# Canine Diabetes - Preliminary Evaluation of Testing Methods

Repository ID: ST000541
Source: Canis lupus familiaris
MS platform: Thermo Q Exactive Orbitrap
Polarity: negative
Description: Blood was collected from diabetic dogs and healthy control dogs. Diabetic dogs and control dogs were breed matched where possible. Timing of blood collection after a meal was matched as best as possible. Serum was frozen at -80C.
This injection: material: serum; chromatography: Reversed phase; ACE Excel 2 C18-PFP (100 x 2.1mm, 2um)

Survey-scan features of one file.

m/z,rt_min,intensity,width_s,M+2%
240.9835,1.23,5.3e4,4,-
161.0263,1.23,4.8e4,5,-
268.9897,1.23,4.4e4,4,-
278.1244,1.24,4.5e5,4,-
111.0086,1.24,2.4e5,2,-
128.0353,1.24,2.0e5,5,-
92.0067,1.24,1.7e5,125,-
147.0299,1.24,1.5e5,11,-
202.9779,1.24,8.8e4,7,-
154.9972,1.24,4.5e4,5,-
145.0142,1.25,3.5e5,7,-
284.9862,1.25,8.0e4,3,-
240.9105,1.25,7.8e4,27,-
178.9203,1.25,7.0e4,7,-
210.9501,1.25,6.4e4,8,-
231.9554,1.25,5.6e4,28,-
252.9799,1.25,5.4e4,6,-
324.0933,1.27,1.3e5,2,-
208.9533,1.27,7.8e4,8,-
169.0178,1.27,7.5e4,4,-
169.0617,1.27,6.7e4,5,-
231.9782,1.27,6.0e4,18,-
112.0039,1.27,5.3e4,21,-
165.0227,1.28,1.9e5,3,-
299.0857,1.28,1.1e5,4,-
94.9246,1.28,5.9e4,31,-
213.8893,1.28,4.8e4,6,-
286.9696,1.28,4.6e4,7,-
115.9989,1.28,4.3e4,24,-
189.9992,1.28,3.4e4,34,-
133.0507,1.29,3.1e5,4,-
197.8079,1.29,2.3e5,7,-
195.8109,1.29,2.1e5,7,-
299.0497,1.29,2.1e5,3,-
199.8050,1.29,1.0e5,7,-
285.0386,1.29,7.7e4,4,-
148.0251,1.29,6.1e4,16,-
146.0282,1.29,6.0e4,5,-
307.0213,1.29,5.8e4,3,-
317.0302,1.29,5.0e4,4,-
